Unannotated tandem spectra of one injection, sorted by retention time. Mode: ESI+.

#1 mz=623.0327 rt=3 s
m=540.0062 i=100
m=623.0325 i=99
m=477.9903 i=42
m=558.0165 i=34
m=475.9938 i=24
m=393.9687 i=23
m=455.9888 i=22
m=413.9737 i=16
m=415.9780 i=15
m=331.9526 i=13
m=541.0104 i=11
m=351.9598 i=8
m=289.9445 i=8
m=353.9578 i=7
m=457.9810 i=5
m=373.9614 i=5
m=478.9853 i=5
m=391.9729 i=5
m=559.0214 i=5
m=395.9624 i=5
m=329.9606 i=4
m=274.9340 i=4

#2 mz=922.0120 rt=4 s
m=922.0157 i=100
m=789.9929 i=4
m=301.1437 i=2
m=677.9641 i=2
m=322.9935 i=2
m=790.9865 i=2

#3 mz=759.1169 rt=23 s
m=622.0308 i=100
m=121.0635 i=45
m=138.0915 i=16
m=623.0295 i=11
m=622.9727 i=11
m=121.0208 i=5
m=622.9327 i=4

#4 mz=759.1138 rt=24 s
m=622.0282 i=100
m=121.0649 i=58
m=623.0461 i=17
m=138.0907 i=9
m=139.0892 i=6
m=514.4719 i=5
m=539.9820 i=5
m=622.1293 i=5
m=540.0360 i=5
m=280.1149 i=5
m=622.4526 i=5
m=122.0699 i=4
m=138.0611 i=4
m=610.9165 i=4
m=529.5332 i=4

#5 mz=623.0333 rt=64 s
m=540.0059 i=100
m=623.0315 i=98
m=477.9885 i=43
m=558.0186 i=31
m=475.9914 i=23
m=393.9690 i=22
m=455.9883 i=21
m=415.9737 i=17
m=413.9750 i=16
m=331.9525 i=12
m=541.0131 i=12
m=351.9633 i=7
m=395.9682 i=6
m=353.9569 i=6
m=478.9795 i=6
m=457.9809 i=6
m=289.9427 i=5
m=290.9286 i=5
m=373.9652 i=5
m=329.9572 i=5
m=291.9395 i=4
m=287.9477 i=4

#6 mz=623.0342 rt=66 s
m=540.0047 i=100
m=623.0339 i=100
m=477.9890 i=45
m=558.0187 i=36
m=475.9943 i=26
m=393.9699 i=25
m=455.9844 i=21
m=413.9780 i=19
m=415.9742 i=16
m=331.9547 i=14
m=541.0121 i=13
m=351.9572 i=9
m=289.9393 i=8
m=457.9843 i=7
m=287.9495 i=7
m=373.9644 i=7
m=290.9316 i=6
m=353.9565 i=5
m=269.9322 i=5
m=349.9637 i=5
m=395.9651 i=5
m=478.9868 i=5

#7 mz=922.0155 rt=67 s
m=922.0123 i=100
m=677.9857 i=5
m=321.9265 i=3
m=677.9506 i=2
m=597.9898 i=2
m=272.0117 i=2
m=644.0338 i=2
m=789.8575 i=2

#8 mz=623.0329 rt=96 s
m=540.0065 i=100
m=623.0334 i=97
m=477.9891 i=43
m=558.0162 i=36
m=393.9724 i=24
m=455.9870 i=23
m=475.9925 i=21
m=415.9727 i=18
m=413.9749 i=13
m=541.0082 i=13
m=331.9509 i=13
m=351.9613 i=9
m=289.9417 i=8
m=457.9812 i=7
m=478.9796 i=6
m=395.9660 i=6
m=287.9449 i=5
m=291.9406 i=5
m=329.9581 i=5
m=269.9304 i=4
m=333.9492 i=4
m=125.9909 i=4

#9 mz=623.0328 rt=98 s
m=540.0071 i=100
m=623.0333 i=96
m=477.9887 i=41
m=558.0163 i=34
m=475.9937 i=27
m=455.9875 i=20
m=393.9709 i=19
m=413.9768 i=16
m=541.0138 i=15
m=415.9714 i=14
m=331.9531 i=14
m=289.9427 i=7
m=351.9611 i=7
m=291.9385 i=6
m=353.9531 i=6
m=457.9784 i=6
m=290.9276 i=5
m=269.9359 i=4
m=287.9510 i=4
m=352.9385 i=4
m=478.9688 i=4
m=329.9589 i=4

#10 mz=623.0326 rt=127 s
m=540.0062 i=100
m=623.0334 i=88
m=477.9885 i=38
m=558.0175 i=35
m=393.9698 i=22
m=475.9929 i=20
m=455.9853 i=19
m=413.9784 i=16
m=415.9690 i=15
m=331.9516 i=12
m=541.0094 i=12
m=351.9589 i=7
m=478.9882 i=7
m=289.9460 i=7
m=353.9532 i=6
m=457.9850 i=5
m=559.0157 i=5
m=269.9365 i=4
m=329.9561 i=4
m=373.9594 i=4

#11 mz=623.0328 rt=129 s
m=540.0060 i=100
m=623.0306 i=95
m=477.9894 i=35
m=558.0161 i=27
m=475.9924 i=23
m=393.9692 i=19
m=455.9871 i=17
m=413.9771 i=13
m=415.9721 i=13
m=541.0103 i=13
m=331.9567 i=11
m=351.9604 i=8
m=289.9421 i=6
m=287.9465 i=5
m=291.9378 i=5
m=353.9552 i=5
m=457.9840 i=5
m=395.9649 i=4
m=478.9871 i=4

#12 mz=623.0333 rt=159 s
m=540.0068 i=100
m=623.0320 i=93
m=477.9893 i=43
m=558.0179 i=36
m=393.9711 i=23
m=475.9952 i=22
m=455.9893 i=20
m=415.9720 i=16
m=413.9789 i=14
m=331.9508 i=12
m=541.0078 i=12
m=351.9564 i=8
m=478.9808 i=7
m=457.9818 i=7
m=289.9396 i=7
m=287.9469 i=5
m=291.9351 i=5
m=559.0206 i=5
m=353.9539 i=5
m=333.9487 i=4
m=373.9624 i=4

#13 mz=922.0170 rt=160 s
m=922.0192 i=100
m=301.0697 i=83
m=302.0788 i=21
m=677.9797 i=5
m=226.0285 i=4
m=303.0599 i=4
m=300.9785 i=4
m=146.0702 i=4

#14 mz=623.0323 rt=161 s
m=540.0068 i=100
m=623.0334 i=84
m=477.9883 i=39
m=558.0173 i=36
m=455.9896 i=20
m=393.9684 i=20
m=475.9918 i=19
m=413.9800 i=14
m=415.9728 i=14
m=331.9528 i=13
m=541.0099 i=12
m=351.9575 i=8
m=289.9439 i=8
m=353.9515 i=7
m=457.9844 i=6
m=478.9832 i=6
m=373.9655 i=5
m=287.9468 i=5
m=291.9359 i=5
m=411.9826 i=5
m=559.0189 i=5
m=329.9532 i=4

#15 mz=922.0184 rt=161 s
m=922.0142 i=100
m=301.0732 i=51
m=302.0746 i=10
m=303.0726 i=3
m=302.0426 i=3
m=116.1214 i=2
m=686.9789 i=2
m=301.1291 i=2

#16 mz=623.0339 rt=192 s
m=623.0329 i=100
m=540.0073 i=94
m=477.9885 i=38
m=558.0196 i=36
m=393.9708 i=24
m=455.9888 i=22
m=475.9906 i=21
m=415.9728 i=12
m=331.9529 i=12
m=413.9748 i=12
m=541.0048 i=10
m=351.9582 i=8
m=289.9442 i=6
m=478.9877 i=6
m=457.9816 i=5
m=353.9584 i=5
m=395.9659 i=5
m=287.9433 i=4
m=291.9392 i=4
m=309.9523 i=4
m=559.0217 i=4
m=333.9500 i=4

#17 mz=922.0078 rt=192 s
m=922.0132 i=100
m=677.9135 i=3
m=649.9915 i=2
m=789.9855 i=2
m=793.9640 i=2
m=697.3281 i=2
m=709.1462 i=2
m=301.1344 i=2
m=334.9276 i=2
m=586.8391 i=2

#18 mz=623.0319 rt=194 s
m=623.0330 i=100
m=540.0059 i=98
m=477.9877 i=38
m=558.0156 i=30
m=393.9756 i=22
m=475.9930 i=22
m=455.9876 i=19
m=415.9718 i=16
m=413.9735 i=15
m=541.0133 i=12
m=351.9561 i=9
m=331.9551 i=8
m=289.9413 i=8
m=333.9517 i=6
m=290.9308 i=6
m=457.9852 i=6
m=559.0252 i=5
m=291.9390 i=5
m=287.9447 i=5
m=329.9619 i=5
m=353.9539 i=5
m=395.9673 i=4

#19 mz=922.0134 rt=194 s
m=922.0147 i=100
m=365.2072 i=2
m=790.0021 i=2
m=677.9688 i=2
m=643.9387 i=2
m=321.9198 i=2
m=565.9858 i=2
m=433.9400 i=2
m=301.0433 i=2

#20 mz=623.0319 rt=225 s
m=540.0059 i=100
m=623.0317 i=88
m=477.9897 i=39
m=558.0170 i=29
m=393.9704 i=21
m=475.9925 i=20
m=455.9870 i=19
m=415.9736 i=15
m=413.9786 i=15
m=541.0101 i=13
m=331.9529 i=12
m=289.9441 i=10
m=351.9587 i=8
m=457.9863 i=7
m=478.9839 i=5
m=290.9232 i=5
m=287.9454 i=5
m=333.9504 i=4
m=353.9519 i=4
m=269.9388 i=4
m=291.9359 i=4

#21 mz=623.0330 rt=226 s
m=540.0074 i=100
m=623.0327 i=92
m=477.9900 i=43
m=558.0152 i=34
m=393.9693 i=25
m=475.9956 i=24
m=455.9875 i=21
m=413.9779 i=17
m=415.9714 i=17
m=331.9503 i=14
m=541.0039 i=11
m=351.9575 i=11
m=457.9890 i=8
m=289.9434 i=8
m=395.9687 i=6
m=269.9406 i=6
m=333.9508 i=6
m=290.9299 i=5
m=287.9501 i=5
m=478.9787 i=5
m=352.9489 i=5
m=125.9927 i=5

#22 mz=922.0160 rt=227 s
m=922.0103 i=100
m=789.9547 i=7
m=789.9966 i=4
m=517.2589 i=3
m=677.9543 i=3
m=474.5553 i=2
m=382.9515 i=2

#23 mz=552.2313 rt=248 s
m=552.2290 i=100
m=534.2120 i=9
m=148.0045 i=8
m=535.2372 i=5
m=536.2433 i=5
m=470.3824 i=4
m=353.2123 i=4
m=341.1403 i=3
m=209.9804 i=3
m=479.1616 i=3

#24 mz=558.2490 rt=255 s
m=555.2483 i=100
m=556.2510 i=85
m=554.2521 i=47
m=558.2435 i=43
m=524.2469 i=19
m=538.2355 i=18
m=537.2318 i=16
m=506.2280 i=14
m=523.2294 i=13
m=148.0038 i=11
m=396.2574 i=10
m=337.2461 i=10
m=484.2536 i=10
m=555.1498 i=10
m=501.1964 i=9
m=395.2516 i=9
m=500.2268 i=9
m=145.1009 i=8
m=518.2141 i=8
m=501.2274 i=8
m=519.1954 i=8
m=126.0244 i=8

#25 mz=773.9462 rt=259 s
m=480.2765 i=100
m=481.2797 i=31
m=498.2868 i=12
m=482.2777 i=9
m=462.2674 i=7
m=516.2971 i=5

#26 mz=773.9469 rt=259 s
m=480.2760 i=100
m=481.2797 i=33
m=498.2866 i=11
m=482.2766 i=9
m=462.2667 i=8
m=516.2980 i=5

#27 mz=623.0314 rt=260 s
m=540.0057 i=100
m=623.0322 i=99
m=477.9897 i=41
m=558.0170 i=34
m=393.9709 i=22
m=475.9925 i=21
m=455.9879 i=19
m=415.9708 i=14
m=413.9757 i=13
m=541.0081 i=12
m=331.9542 i=10
m=351.9584 i=7
m=457.9830 i=7
m=289.9417 i=6
m=395.9677 i=5
m=329.9588 i=5
m=290.9241 i=5
m=478.9826 i=5
m=287.9466 i=4
m=291.9379 i=4
m=373.9662 i=4

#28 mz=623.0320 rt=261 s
m=623.0317 i=100
m=540.0052 i=96
m=477.9883 i=39
m=558.0154 i=32
m=393.9712 i=23
m=475.9931 i=21
m=455.9855 i=19
m=413.9773 i=14
m=415.9713 i=14
m=541.0110 i=13
m=331.9545 i=11
m=351.9583 i=9
m=289.9417 i=8
m=457.9836 i=7
m=478.9874 i=5
m=559.0213 i=5
m=333.9470 i=4
m=373.9642 i=4
m=291.9396 i=4
m=290.9297 i=4

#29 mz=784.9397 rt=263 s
m=480.2765 i=100
m=538.2816 i=60
m=520.2635 i=18
m=481.2820 i=18
m=539.2789 i=16
m=482.2750 i=13
m=521.2628 i=11
m=480.1985 i=11
m=498.2821 i=9
m=502.2635 i=9
m=462.2667 i=8
m=184.0704 i=6
m=337.2595 i=5
m=481.2097 i=5
m=540.2457 i=5
m=516.2773 i=4
m=503.2685 i=4
m=309.2558 i=4
m=539.2153 i=4
m=463.2708 i=4

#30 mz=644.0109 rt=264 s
m=554.2498 i=100
m=572.2411 i=25
m=555.2288 i=23
m=554.1786 i=15
m=573.2750 i=8
m=644.0032 i=7
m=536.2029 i=6
m=574.2378 i=6
m=560.2248 i=5
m=536.2385 i=5
m=129.0684 i=5
m=206.0570 i=4
m=602.0032 i=4
m=582.2010 i=4
m=284.0801 i=4
m=518.2310 i=4

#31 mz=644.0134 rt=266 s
m=554.2401 i=100
m=572.2621 i=40
m=555.2486 i=31
m=573.2638 i=11
m=554.1429 i=9
m=601.9965 i=8
m=602.0444 i=7
m=536.2318 i=7
m=556.2599 i=6
m=518.2299 i=6
m=163.1484 i=6
m=480.2853 i=6
m=349.1705 i=5
m=556.1774 i=5
m=319.9686 i=5
m=316.1880 i=4
m=573.2267 i=4

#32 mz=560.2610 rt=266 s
m=560.2599 i=100
m=558.2507 i=4
m=169.9824 i=4
m=558.2026 i=4
m=524.2663 i=2
m=126.0195 i=2
m=431.1493 i=2
m=558.3779 i=2
m=518.2177 i=2
m=557.2346 i=2
m=237.1395 i=2
m=123.0023 i=2

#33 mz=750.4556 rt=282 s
m=464.2807 i=100
m=465.2852 i=31
m=482.2903 i=10
m=466.2842 i=8
m=483.2957 i=5

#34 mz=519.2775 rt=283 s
m=486.2647 i=100
m=148.0033 i=57
m=464.2816 i=37
m=502.2306 i=20
m=504.2673 i=19
m=487.2706 i=12
m=465.2888 i=10
m=339.2675 i=9
m=503.2351 i=6
m=208.0638 i=5
m=201.1652 i=5
m=466.2794 i=5
m=361.2472 i=5
m=321.2575 i=4
m=126.0212 i=4

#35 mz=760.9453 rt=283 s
m=464.2803 i=100
m=522.2852 i=42
m=465.2852 i=34
m=504.2805 i=29
m=482.2899 i=17
m=523.2857 i=17
m=486.2661 i=16
m=466.2805 i=16
m=505.2843 i=8
m=208.0608 i=7
m=486.2072 i=6
m=184.0721 i=6
m=339.2683 i=6
m=464.1626 i=5
m=487.2620 i=5
m=148.0025 i=5
m=524.2747 i=4

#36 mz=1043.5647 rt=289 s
m=544.2618 i=100
m=545.2661 i=20
m=544.1809 i=13
m=522.2816 i=8
m=464.2946 i=8
m=546.2576 i=7
m=523.2918 i=7
m=545.2132 i=6
m=1043.5758 i=4

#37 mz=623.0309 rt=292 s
m=540.0065 i=100
m=623.0320 i=94
m=477.9900 i=41
m=558.0159 i=37
m=393.9688 i=28
m=475.9930 i=26
m=455.9880 i=25
m=413.9770 i=18
m=415.9687 i=15
m=331.9549 i=15
m=541.0084 i=14
m=351.9548 i=9
m=457.9865 i=8
m=289.9399 i=8
m=291.9406 i=6
m=353.9539 i=5
m=477.0051 i=5
m=478.9808 i=4
m=333.9477 i=4
m=290.9235 i=4
m=559.0210 i=4
m=352.9447 i=4

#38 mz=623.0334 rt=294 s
m=540.0062 i=100
m=623.0324 i=85
m=477.9891 i=33
m=558.0191 i=32
m=475.9931 i=23
m=393.9691 i=21
m=455.9865 i=18
m=413.9771 i=15
m=415.9760 i=15
m=331.9535 i=12
m=541.0090 i=11
m=351.9590 i=10
m=457.9827 i=7
m=395.9643 i=6
m=373.9676 i=6
m=289.9390 i=6
m=478.9902 i=5
m=333.9511 i=5
m=269.9392 i=5
m=391.9815 i=5
m=287.9447 i=4
m=291.9383 i=4

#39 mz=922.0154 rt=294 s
m=922.0192 i=100
m=544.2749 i=7
m=545.2567 i=4
m=790.0093 i=4
m=535.2330 i=3
m=474.0537 i=3
m=616.9929 i=3

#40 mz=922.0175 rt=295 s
m=922.0132 i=100
m=560.2651 i=4
m=705.9897 i=3
m=175.1534 i=3
m=164.0814 i=3
m=184.0593 i=3
m=552.2712 i=3

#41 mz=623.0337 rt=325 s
m=623.0337 i=100
m=540.0065 i=97
m=477.9915 i=50
m=558.0131 i=35
m=475.9914 i=24
m=393.9695 i=22
m=455.9844 i=21
m=413.9773 i=18
m=415.9688 i=14
m=331.9557 i=12
m=541.0074 i=11
m=351.9575 i=10
m=457.9842 i=10
m=289.9401 i=8
m=329.9602 i=5
m=287.9441 i=5
m=353.9556 i=5
m=309.9499 i=5
m=395.9604 i=5
m=291.9381 i=5
m=267.9451 i=4
m=373.9702 i=4

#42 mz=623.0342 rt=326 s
m=540.0057 i=100
m=623.0305 i=97
m=477.9900 i=40
m=558.0187 i=31
m=393.9738 i=24
m=455.9901 i=22
m=475.9901 i=20
m=415.9751 i=17
m=413.9764 i=13
m=331.9512 i=12
m=541.0135 i=11
m=351.9591 i=10
m=289.9418 i=9
m=457.9753 i=7
m=125.9911 i=7
m=349.9661 i=7
m=353.9538 i=6
m=247.9342 i=5
m=287.9395 i=5
m=478.9804 i=5
m=352.9456 i=5
m=559.0292 i=5

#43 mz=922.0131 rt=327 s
m=922.0142 i=100
m=284.2950 i=32
m=302.3004 i=30
m=437.1914 i=12
m=285.2975 i=10
m=303.3092 i=7
m=586.2953 i=6
m=438.2027 i=5
m=302.2199 i=5
m=266.2852 i=4
m=282.2766 i=4
m=353.2444 i=4
m=622.0280 i=4
m=879.3668 i=4
m=500.0249 i=4
m=173.0216 i=4
m=476.9804 i=4
m=792.8001 i=4

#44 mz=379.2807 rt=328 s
m=151.0502 i=100
m=167.0831 i=23
m=361.2883 i=9
m=125.0710 i=9
m=149.0775 i=8
m=125.0559 i=8
m=166.0996 i=6
m=335.3243 i=5
m=152.0495 i=5
m=150.0286 i=5
m=125.0963 i=5
m=207.0421 i=5
m=123.1217 i=4
m=131.0854 i=4
m=164.1135 i=4
m=255.2087 i=4
m=97.9325 i=4
m=192.0974 i=4

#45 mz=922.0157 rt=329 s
m=922.0152 i=100
m=302.3010 i=33
m=284.2888 i=15
m=303.3184 i=8
m=437.1970 i=8
m=561.2834 i=7
m=441.3292 i=6
m=383.3198 i=6
m=142.9388 i=5
m=677.2136 i=5
m=433.2674 i=4
m=365.3370 i=4
m=379.2765 i=4
m=203.0325 i=4
m=285.2960 i=4

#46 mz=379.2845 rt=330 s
m=151.0495 i=100
m=167.0817 i=77
m=361.2795 i=18
m=125.0706 i=11
m=167.0504 i=6
m=152.0510 i=5
m=149.0737 i=5
m=168.0809 i=5
m=362.2711 i=4

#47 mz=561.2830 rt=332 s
m=142.9382 i=100
m=187.1457 i=10
m=144.9321 i=9
m=526.3501 i=7
m=441.3419 i=7
m=203.0805 i=6
m=189.1614 i=6
m=528.3161 i=6
m=385.2347 i=6
m=283.2164 i=5
m=253.0812 i=5
m=253.2099 i=5
m=375.2398 i=5

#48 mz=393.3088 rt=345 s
m=151.0493 i=100
m=393.3068 i=68
m=167.0777 i=59
m=125.0703 i=10
m=375.2922 i=6
m=151.0079 i=5
m=152.0475 i=5
m=105.0573 i=5
m=249.0511 i=5
m=171.1117 i=5
m=149.0658 i=4
m=256.0144 i=4
m=152.0230 i=4
m=191.1503 i=4
m=126.0768 i=4
m=213.0336 i=4
m=270.9761 i=4
m=347.3128 i=4

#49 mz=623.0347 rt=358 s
m=540.0056 i=100
m=623.0321 i=99
m=477.9860 i=38
m=558.0143 i=31
m=393.9699 i=22
m=475.9927 i=21
m=455.9902 i=17
m=331.9514 i=13
m=413.9725 i=13
m=415.9754 i=12
m=541.0154 i=11
m=289.9382 i=9
m=351.9599 i=8
m=353.9490 i=8
m=559.0009 i=7
m=329.9560 i=6
m=395.9657 i=6
m=539.9103 i=5
m=476.9981 i=5
m=478.9961 i=5
m=269.9327 i=5
m=602.0239 i=5

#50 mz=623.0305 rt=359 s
m=540.0043 i=100
m=623.0316 i=85
m=477.9878 i=39
m=558.0176 i=29
m=393.9687 i=25
m=455.9857 i=24
m=475.9928 i=23
m=413.9738 i=13
m=331.9496 i=12
m=415.9719 i=12
m=541.0106 i=10
m=289.9450 i=9
m=351.9622 i=8
m=204.9738 i=7
m=457.9792 i=7
m=373.9562 i=6
m=290.9283 i=6
m=333.9450 i=6
m=416.9549 i=5
m=353.9532 i=5
m=125.9927 i=5
m=539.9094 i=5

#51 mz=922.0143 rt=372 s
m=922.0121 i=100
m=644.0161 i=7
m=135.0042 i=7
m=325.2502 i=6
m=336.9700 i=6
m=677.9838 i=5
m=351.1538 i=5

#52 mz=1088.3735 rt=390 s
m=644.0121 i=100
m=467.3462 i=50
m=468.3468 i=14
m=645.0153 i=13
m=643.8868 i=6
m=644.9561 i=5
m=467.2697 i=4

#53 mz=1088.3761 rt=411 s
m=644.0120 i=100
m=467.3492 i=54
m=645.0137 i=13
m=643.9210 i=12
m=468.3613 i=11
m=643.8839 i=10
m=467.2386 i=4

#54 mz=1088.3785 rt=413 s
m=644.0075 i=100
m=645.0170 i=36
m=467.3524 i=31
m=468.3277 i=14
m=468.3560 i=13
m=377.2757 i=11
m=463.3188 i=7
m=645.9427 i=6
m=464.3123 i=6
m=643.9148 i=6
m=782.5844 i=6
m=646.0018 i=5
m=487.8873 i=5
m=595.3687 i=5
m=707.2810 i=5
m=352.9197 i=5
m=339.2780 i=5
m=783.5622 i=5
m=704.2623 i=5
m=644.9022 i=5

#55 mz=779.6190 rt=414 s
m=339.2826 i=100
m=340.2917 i=20
m=146.9813 i=18
m=184.0755 i=12
m=599.4919 i=11
m=463.3163 i=11
m=723.4738 i=9
m=577.5209 i=8
m=357.2766 i=8
m=481.3246 i=6
m=331.2332 i=4
m=340.2418 i=4
m=482.3252 i=4

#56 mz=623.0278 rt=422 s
m=623.0336 i=100
m=540.0012 i=91
m=477.9919 i=47
m=558.0165 i=36
m=393.9681 i=28
m=413.9754 i=18
m=455.9892 i=17
m=475.9892 i=17
m=289.9409 i=12
m=415.9741 i=12
m=541.0106 i=11
m=351.9578 i=10
m=331.9560 i=9
m=455.9556 i=9
m=352.9433 i=8
m=333.9484 i=8
m=365.2995 i=7
m=353.9485 i=6
m=479.0005 i=6
m=311.9483 i=5
m=288.9440 i=5
m=457.9728 i=5

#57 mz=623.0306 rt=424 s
m=623.0334 i=100
m=540.0068 i=100
m=477.9859 i=54
m=558.0158 i=33
m=475.9893 i=30
m=393.9673 i=30
m=415.9745 i=24
m=413.9807 i=24
m=455.9824 i=19
m=331.9550 i=18
m=351.9551 i=10
m=540.9958 i=9
m=269.9387 i=9
m=289.9428 i=8
m=391.9781 i=7
m=457.9792 i=7
m=268.9873 i=7
m=539.8940 i=6
m=287.9492 i=6
m=353.9563 i=6
m=371.9565 i=6
m=365.2982 i=6

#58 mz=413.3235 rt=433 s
m=413.3196 i=100
m=287.1687 i=5
m=119.0805 i=4
m=352.3273 i=4
m=109.0971 i=4
m=206.0112 i=4
m=354.9922 i=4
m=226.9600 i=3
m=188.0679 i=3
m=310.2948 i=3
m=319.1995 i=3

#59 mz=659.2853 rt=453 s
m=659.2867 i=100
m=391.1588 i=2
m=184.0674 i=1
m=584.2457 i=1
m=534.2468 i=1

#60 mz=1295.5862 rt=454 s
m=659.2767 i=100
m=660.2929 i=41
m=659.1794 i=13
m=226.9514 i=10
m=1295.5907 i=8
m=677.3128 i=8
m=661.2492 i=7
m=660.1920 i=6
m=783.5871 i=6
m=659.1115 i=5
m=972.7247 i=4
m=782.6321 i=4
m=782.5443 i=4
m=657.4814 i=4
m=659.0463 i=4
m=780.5631 i=4

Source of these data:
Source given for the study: animalia
Acquired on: maXis
Preparation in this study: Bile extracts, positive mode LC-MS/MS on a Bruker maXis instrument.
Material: bile
Method: positive mode LC-MS/MS, maXis
Data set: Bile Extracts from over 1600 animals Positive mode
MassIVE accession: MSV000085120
